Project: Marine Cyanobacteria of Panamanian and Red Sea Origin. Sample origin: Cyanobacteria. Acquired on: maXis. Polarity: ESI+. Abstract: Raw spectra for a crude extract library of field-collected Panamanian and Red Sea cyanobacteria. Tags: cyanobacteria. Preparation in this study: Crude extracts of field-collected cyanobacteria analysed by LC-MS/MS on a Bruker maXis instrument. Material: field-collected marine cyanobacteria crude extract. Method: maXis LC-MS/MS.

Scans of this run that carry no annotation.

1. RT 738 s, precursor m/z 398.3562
109.100;0.13 / 121.102;0.11 / 135.023;0.14 / 135.065;0.12 / 137.132;0.09 /
150.135;0.10 / 207.222;0.13 / 304.308;0.11 / 395.331;0.42 / 396.336;0.70 /
398.352;1.00

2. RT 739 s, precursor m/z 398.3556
95.090;0.08 / 109.105;0.11 / 111.120;0.12 / 147.117;0.15 / 151.149;0.08 /
182.819;0.11 / 201.165;0.08 / 296.870;0.10 / 395.335;0.58 / 396.341;1.00 /
398.354;0.62

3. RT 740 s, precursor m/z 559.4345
122.095;0.14 / 171.115;0.11 / 259.079;0.14 / 265.082;0.11 / 294.272;0.13 /
463.404;0.10 / 517.431;0.17 / 556.381;0.16 / 556.438;0.11 / 557.351;0.17 /
557.407;0.40 / 557.465;0.39 / 557.563;0.14 / 559.433;1.00

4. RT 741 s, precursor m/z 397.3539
95.089;0.06 / 97.068;0.04 / 97.103;0.03 / 109.096;0.03 / 121.099;0.04 /
123.116;0.06 / 133.068;0.05 / 135.116;0.03 / 151.146;0.06 / 195.125;0.04 /
354.670;0.04 / 394.413;0.03 / 395.335;0.63 / 397.349;1.00

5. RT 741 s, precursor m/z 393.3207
107.086;0.11 / 111.113;0.04 / 135.119;0.06 / 149.022;0.13 / 149.133;0.05 /
163.147;0.07 / 164.164;0.04 / 175.149;0.06 / 177.172;0.05 / 309.159;0.04 /
347.263;0.04 / 391.159;0.11 / 391.195;0.05 / 393.316;1.00

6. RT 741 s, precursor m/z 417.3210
160.117;0.08 / 161.133;0.11 / 163.147;0.17 / 169.015;0.09 / 177.073;0.07 /
177.163;0.07 / 193.197;0.07 / 217.103;0.07 / 287.269;0.15 / 313.289;0.09 /
369.345;0.09 / 371.328;0.11 / 415.292;0.07 / 417.318;1.00

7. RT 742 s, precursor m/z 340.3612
144.138;0.05 / 299.167;0.05 / 338.227;0.05 / 338.342;0.05 / 340.356;1.00

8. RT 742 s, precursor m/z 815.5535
405.318;0.03 / 409.350;0.02 / 417.316;0.02 / 421.344;0.03 / 431.336;0.03 /
433.350;0.04 / 567.299;0.02 / 577.318;0.05 / 594.317;0.03 / 595.328;0.11 /
596.327;0.05 / 597.331;0.03 / 813.495;0.11 / 815.547;1.00

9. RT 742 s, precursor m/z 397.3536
95.086;0.07 / 97.099;0.05 / 109.099;0.04 / 137.133;0.04 / 144.089;0.04 /
157.106;0.04 / 163.146;0.08 / 165.167;0.03 / 242.202;0.04 / 324.267;0.08 /
375.754;0.04 / 394.346;0.16 / 395.340;0.61 / 397.351;1.00

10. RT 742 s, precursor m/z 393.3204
109.103;0.13 / 133.101;0.08 / 134.097;0.27 / 149.019;0.08 / 161.135;0.10 /
163.151;0.07 / 322.254;0.13 / 323.261;0.06 / 343.344;0.07 / 345.351;0.11 /
391.161;0.07 / 391.197;0.09 / 391.373;0.07 / 393.318;1.00

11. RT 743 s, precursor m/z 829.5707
397.349;0.06 / 409.353;0.08 / 411.367;0.06 / 421.351;0.13 / 431.343;0.07 /
443.334;0.11 / 445.348;0.08 / 536.279;0.06 / 610.345;0.05 / 785.537;0.06 /
787.552;0.05 / 811.550;0.14 / 812.550;0.07 / 829.564;1.00

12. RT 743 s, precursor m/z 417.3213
109.104;0.09 / 121.109;0.09 / 147.122;0.09 / 161.039;0.15 / 175.062;0.14 /
189.181;0.10 / 191.184;0.12 / 192.098;0.09 / 201.130;0.09 / 367.337;0.11 /
414.367;0.10 / 415.299;0.11 / 415.375;0.10 / 417.317;1.00

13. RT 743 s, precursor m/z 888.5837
455.339;0.12 / 477.232;0.14 / 478.237;0.12 / 549.249;0.34 / 550.250;0.17 /
551.260;0.31 / 552.279;0.12 / 591.258;0.16 / 609.270;0.48 / 610.278;0.66 /
611.283;0.36 / 885.645;0.21 / 886.581;0.21 / 888.575;1.00

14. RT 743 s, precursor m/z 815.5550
371.332;0.02 / 397.349;0.02 / 407.330;0.04 / 409.347;0.02 / 419.336;0.04 /
421.350;0.06 / 431.337;0.02 / 433.347;0.05 / 445.358;0.02 / 567.290;0.05 /
595.327;0.04 / 813.498;0.04 / 813.567;0.02 / 815.549;1.00

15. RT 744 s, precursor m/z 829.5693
407.329;0.04 / 419.333;0.06 / 421.353;0.07 / 431.337;0.04 / 433.353;0.09 /
435.366;0.04 / 445.353;0.04 / 785.542;0.05 / 786.534;0.06 / 811.555;0.09 /
812.549;0.07 / 827.552;0.04 / 827.656;0.04 / 829.565;1.00

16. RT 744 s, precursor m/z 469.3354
135.117;0.06 / 371.334;0.10 / 372.335;0.05 / 427.301;0.05 / 429.317;0.16 /
430.319;0.10 / 431.332;0.32 / 432.329;0.07 / 449.341;0.06 / 449.383;0.06 /
466.427;0.05 / 467.332;0.13 / 467.427;0.18 / 469.331;1.00

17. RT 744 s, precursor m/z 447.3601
113.122;0.10 / 121.036;0.11 / 141.163;0.26 / 149.025;0.70 / 150.027;0.11 /
205.189;0.15 / 229.195;0.13 / 307.195;0.19 / 405.319;0.41 / 406.312;0.18 /
407.332;0.25 / 408.340;0.15 / 444.335;0.22 / 445.351;1.00

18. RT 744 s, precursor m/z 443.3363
123.119;0.11 / 149.024;0.14 / 163.154;0.09 / 170.064;0.09 / 217.188;0.10 /
397.351;0.13 / 398.360;0.10 / 399.365;0.11 / 405.317;0.13 / 440.356;0.13 /
440.402;0.13 / 441.316;0.55 / 441.411;0.31 / 443.333;1.00

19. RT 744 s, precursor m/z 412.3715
95.089;0.12 / 107.085;0.10 / 109.104;0.18 / 112.126;0.10 / 133.106;0.11 /
135.114;0.13 / 151.149;0.08 / 409.350;0.61 / 410.355;1.00 / 412.367;0.78

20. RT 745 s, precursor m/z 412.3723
105.068;0.14 / 109.100;0.21 / 111.117;0.11 / 123.115;0.31 / 138.135;0.15 /
207.215;0.16 / 211.143;0.16 / 235.108;0.15 / 371.344;0.19 / 393.356;0.19 /
409.350;1.00 / 410.357;0.81 / 410.433;0.12 / 412.370;0.97

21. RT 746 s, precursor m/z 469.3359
105.069;0.09 / 123.115;0.10 / 149.131;0.07 / 371.336;0.21 / 423.368;0.09 /
427.299;0.12 / 429.316;0.17 / 431.332;0.20 / 432.337;0.09 / 450.282;0.08 /
466.425;0.07 / 467.332;0.16 / 467.426;0.24 / 469.332;1.00

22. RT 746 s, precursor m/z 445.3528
76.916;0.09 / 123.115;0.11 / 141.166;0.10 / 149.023;0.37 / 150.027;0.10 /
175.054;0.13 / 397.354;0.14 / 405.315;0.25 / 407.333;0.21 / 429.098;0.10 /
442.322;0.16 / 442.411;0.16 / 443.335;0.85 / 445.350;1.00

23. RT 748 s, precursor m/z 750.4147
709.382;1.00 / 710.387;0.37 / 711.382;0.48 / 712.380;0.26 / 713.390;0.04 /
746.538;0.05 / 748.550;0.08

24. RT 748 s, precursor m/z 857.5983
421.348;0.12 / 433.358;0.11 / 566.292;0.24 / 567.298;0.76 / 568.301;0.30 /
569.300;0.14 / 580.307;0.22 / 581.315;0.71 / 582.305;0.23 / 583.291;0.30 /
584.290;0.16 / 853.543;0.14 / 855.546;0.83 / 857.596;1.00

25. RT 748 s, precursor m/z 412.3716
105.071;0.10 / 111.109;0.13 / 135.116;0.10 / 151.152;0.11 / 165.165;0.09 /
177.075;0.14 / 355.285;0.12 / 371.336;0.08 / 409.353;0.69 / 410.224;0.13 /
410.354;0.80 / 410.440;0.13 / 412.369;1.00

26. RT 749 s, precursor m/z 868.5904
533.256;0.49 / 534.261;0.14 / 577.314;0.05 / 592.269;0.55 / 593.277;1.00 /
594.278;0.45 / 595.324;0.18 / 596.333;0.10 / 868.581;0.23

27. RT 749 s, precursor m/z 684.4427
146.117;0.06 / 161.130;0.04 / 363.255;0.13 / 394.238;0.05 / 430.214;0.78 /
431.217;0.12 / 432.212;0.39 / 433.213;0.09 / 641.456;0.05 / 670.504;0.03 /
681.503;0.04 / 682.509;0.04 / 682.622;0.04 / 684.440;1.00

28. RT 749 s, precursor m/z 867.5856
433.348;0.04 / 435.373;0.04 / 446.350;0.05 / 533.255;0.54 / 534.258;0.13 /
577.323;0.10 / 592.266;0.41 / 593.278;1.00 / 594.280;0.34 / 595.328;0.45 /
596.331;0.24 / 597.340;0.07 / 863.601;0.05 / 867.578;0.74

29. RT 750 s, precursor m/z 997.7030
299.067;0.06 / 411.361;0.08 / 551.429;0.09 / 555.407;0.06 / 555.446;0.06 /
560.360;0.07 / 575.478;0.06 / 578.440;0.06 / 669.252;0.07 / 685.292;0.07 /
685.470;0.22 / 687.476;0.06 / 995.737;0.10 / 997.692;1.00

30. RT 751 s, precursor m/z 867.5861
533.255;0.44 / 534.257;0.14 / 551.303;0.10 / 577.318;0.15 / 578.324;0.04 /
581.309;0.04 / 592.271;0.43 / 593.277;0.81 / 594.319;0.35 / 595.329;0.98 /
596.333;0.38 / 597.340;0.06 / 867.580;1.00

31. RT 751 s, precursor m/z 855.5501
445.348;0.06 / 493.260;0.05 / 566.290;0.29 / 567.297;1.00 / 568.300;0.34 /
569.305;0.07 / 580.306;0.18 / 581.312;0.45 / 582.312;0.23 / 583.301;0.07 /
837.534;0.27 / 838.535;0.20 / 839.534;0.08 / 855.544;0.85

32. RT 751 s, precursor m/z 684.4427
146.116;0.03 / 233.227;0.02 / 332.674;0.02 / 394.234;0.04 / 430.214;0.46 /
431.219;0.19 / 432.212;0.13 / 665.508;0.02 / 666.427;0.04 / 669.486;0.02 /
681.484;0.07 / 682.486;0.03 / 682.553;0.03 / 684.438;1.00

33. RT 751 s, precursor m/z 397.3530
109.100;0.05 / 111.116;0.06 / 116.065;0.04 / 121.101;0.03 / 123.116;0.04 /
133.101;0.03 / 135.119;0.06 / 149.132;0.04 / 394.309;0.07 / 394.365;0.03 /
395.151;0.04 / 395.338;0.64 / 397.351;1.00

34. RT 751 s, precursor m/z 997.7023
259.121;0.06 / 335.221;0.17 / 336.227;0.09 / 360.296;0.06 / 385.181;0.06 /
401.138;0.07 / 489.166;0.06 / 579.464;0.06 / 598.519;0.06 / 685.469;0.25 /
686.470;0.13 / 994.701;0.07 / 995.613;0.08 / 997.700;1.00

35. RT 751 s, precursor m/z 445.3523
123.114;0.09 / 149.027;0.21 / 161.045;0.08 / 163.150;0.09 / 205.206;0.07 /
398.352;0.08 / 399.363;0.08 / 405.323;0.07 / 406.317;0.08 / 407.334;0.22 /
442.327;0.11 / 442.419;0.08 / 443.333;0.71 / 445.349;1.00

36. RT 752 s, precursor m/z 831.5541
419.332;0.04 / 421.352;0.04 / 769.512;0.08 / 785.547;0.08 / 786.540;0.07 /
795.527;0.05 / 796.519;0.06 / 811.551;0.07 / 813.535;0.78 / 814.536;0.47 /
815.535;0.19 / 816.539;0.04 / 829.564;0.82 / 831.552;1.00

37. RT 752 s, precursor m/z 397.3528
109.101;0.04 / 111.121;0.07 / 119.048;0.04 / 137.135;0.04 / 159.110;0.06 /
161.131;0.04 / 189.163;0.05 / 345.351;0.05 / 346.365;0.06 / 355.320;0.05 /
395.335;0.41 / 397.350;1.00

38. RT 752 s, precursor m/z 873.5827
533.257;0.43 / 534.257;0.16 / 592.271;0.35 / 593.277;0.86 / 594.282;0.28 /
595.284;0.11 / 596.282;0.04 / 596.332;0.10 / 597.335;0.12 / 869.589;0.18 /
870.591;0.13 / 871.576;1.00 / 873.576;0.36

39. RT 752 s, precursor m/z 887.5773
407.325;0.16 / 433.349;0.18 / 536.240;0.20 / 549.250;0.21 / 550.256;0.29 /
551.267;0.16 / 608.268;0.21 / 609.275;0.81 / 610.278;0.53 / 611.279;0.24 /
885.497;0.16 / 885.562;0.21 / 885.655;0.15 / 887.575;1.00

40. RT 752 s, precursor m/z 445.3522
119.090;0.08 / 123.116;0.11 / 135.115;0.09 / 141.166;0.10 / 149.022;0.18 /
180.143;0.07 / 371.337;0.08 / 399.366;0.10 / 406.326;0.15 / 407.331;0.11 /
408.345;0.07 / 442.416;0.12 / 443.334;1.00 / 445.353;0.76

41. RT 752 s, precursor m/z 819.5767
305.103;0.13 / 323.112;0.12 / 409.350;0.12 / 421.355;0.18 / 423.365;0.11 /
433.351;0.15 / 593.315;0.15 / 611.322;0.22 / 612.326;0.18 / 815.533;0.34 /
816.552;0.36 / 817.529;0.15 / 817.568;0.31 / 819.577;1.00

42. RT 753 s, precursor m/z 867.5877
533.256;0.06 / 551.304;0.07 / 577.320;0.12 / 578.323;0.05 / 592.268;0.06 /
593.277;0.12 / 594.323;0.42 / 595.331;0.81 / 596.333;0.38 / 597.336;0.06 /
867.581;1.00

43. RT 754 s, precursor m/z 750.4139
709.382;1.00 / 710.386;0.52 / 711.383;0.52 / 712.384;0.22

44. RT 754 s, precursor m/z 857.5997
447.359;0.06 / 494.271;0.06 / 566.286;0.15 / 567.296;0.39 / 568.300;0.12 /
580.302;0.36 / 581.313;0.93 / 582.313;0.32 / 583.295;0.40 / 837.537;0.11 /
838.535;0.08 / 854.570;0.07 / 855.542;0.30 / 857.594;1.00

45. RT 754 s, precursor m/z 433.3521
123.113;0.06 / 138.142;0.04 / 149.158;0.04 / 179.185;0.04 / 191.181;0.06 /
199.160;0.04 / 203.182;0.05 / 273.256;0.06 / 332.195;0.05 / 376.299;0.05 /
385.344;0.06 / 430.321;0.05 / 431.335;0.60 / 433.348;1.00

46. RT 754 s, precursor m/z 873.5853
533.257;0.47 / 534.258;0.19 / 592.270;0.41 / 593.277;0.88 / 594.281;0.32 /
595.327;0.09 / 596.331;0.24 / 597.335;0.31 / 598.339;0.05 / 868.587;0.06 /
869.587;0.51 / 870.586;0.42 / 871.577;1.00 / 873.577;0.47

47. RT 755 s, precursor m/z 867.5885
533.255;0.04 / 551.303;0.06 / 577.319;0.08 / 578.321;0.04 / 593.276;0.08 /
594.322;0.32 / 595.330;0.77 / 596.333;0.29 / 597.335;0.08 / 867.581;1.00

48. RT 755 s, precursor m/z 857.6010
549.286;0.07 / 551.269;0.10 / 566.291;0.11 / 567.297;0.38 / 568.300;0.22 /
569.302;0.09 / 580.305;0.25 / 581.315;0.69 / 582.315;0.31 / 583.294;0.17 /
837.531;0.11 / 838.531;0.09 / 855.544;0.35 / 857.595;1.00

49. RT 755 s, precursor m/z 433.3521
121.104;0.07 / 133.098;0.04 / 135.121;0.04 / 137.131;0.07 / 151.056;0.06 /
163.145;0.07 / 201.166;0.04 / 217.197;0.04 / 293.199;0.04 / 385.344;0.09 /
430.321;0.05 / 431.238;0.04 / 431.332;0.37 / 433.350;1.00

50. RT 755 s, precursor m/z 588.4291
122.098;0.05 / 146.117;0.22 / 177.072;0.05 / 422.205;0.05 / 463.271;0.05 /
551.338;0.07 / 552.415;0.07 / 585.415;0.07 / 585.506;0.12 / 586.328;0.05 /
586.395;0.06 / 586.446;0.18 / 586.511;0.10 / 588.425;1.00

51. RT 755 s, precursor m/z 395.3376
95.084;0.08 / 109.102;0.08 / 135.121;0.07 / 149.133;0.16 / 175.116;0.07 /
179.145;0.09 / 207.211;0.08 / 325.286;0.11 / 393.208;0.29 / 393.318;0.56 /
395.337;1.00

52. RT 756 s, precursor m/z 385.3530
124.024;0.05 / 322.388;0.05 / 368.344;0.06 / 383.255;0.03 / 383.336;0.08 /
385.350;1.00

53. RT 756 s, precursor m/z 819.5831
305.103;0.06 / 323.109;0.07 / 397.351;0.07 / 409.348;0.06 / 420.354;0.06 /
421.351;0.07 / 434.358;0.07 / 567.286;0.06 / 759.495;0.09 / 801.573;0.07 /
816.550;0.17 / 817.513;0.07 / 817.569;0.13 / 819.580;1.00

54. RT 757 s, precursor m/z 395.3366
109.102;0.07 / 123.116;0.13 / 135.121;0.08 / 289.294;0.06 / 344.345;0.06 /
393.139;0.07 / 393.209;0.28 / 393.316;0.11 / 393.388;0.14 / 395.333;1.00

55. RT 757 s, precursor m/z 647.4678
133.106;0.22 / 146.118;0.57 / 147.120;0.24 / 183.091;0.23 / 201.110;0.22 /
245.113;0.33 / 254.011;0.23 / 304.158;0.28 / 633.460;0.25 / 644.435;0.46 /
644.507;0.53 / 644.548;0.32 / 645.485;1.00 / 645.624;0.25

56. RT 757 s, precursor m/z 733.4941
146.118;0.10 / 276.849;0.20 / 278.848;0.55 / 280.848;0.27 / 297.101;0.12 /
335.869;0.12 / 449.215;0.19 / 673.463;0.13 / 714.270;0.17 / 716.278;0.25 /
718.281;0.13 / 730.522;0.16 / 731.543;0.17 / 733.490;1.00

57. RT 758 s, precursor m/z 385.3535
84.021;0.05 / 234.142;0.05 / 366.212;0.06 / 367.344;0.04 / 382.394;0.03 /
383.286;0.06 / 383.335;0.24 / 385.350;1.00

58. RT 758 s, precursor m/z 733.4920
235.098;0.13 / 276.849;0.12 / 278.848;0.31 / 279.083;0.40 / 280.090;0.12 /
561.341;0.16 / 618.403;0.12 / 673.469;0.17 / 674.467;0.16 / 716.275;0.19 /
717.273;0.12 / 730.530;0.12 / 731.541;0.13 / 733.488;1.00

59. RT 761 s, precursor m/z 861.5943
461.371;0.17 / 550.297;0.19 / 577.316;0.15 / 580.304;0.17 / 581.311;0.43 /
582.298;0.27 / 583.296;0.40 / 584.288;0.32 / 594.324;0.54 / 595.328;0.93 /
857.594;0.27 / 858.600;0.25 / 859.550;0.27 / 861.586;1.00

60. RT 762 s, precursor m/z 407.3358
95.086;0.08 / 97.099;0.07 / 109.102;0.06 / 135.117;0.09 / 137.130;0.05 /
149.138;0.06 / 163.146;0.08 / 175.148;0.07 / 193.198;0.08 / 333.148;0.06 /
388.414;0.06 / 405.313;0.09 / 405.411;0.14 / 407.332;1.00
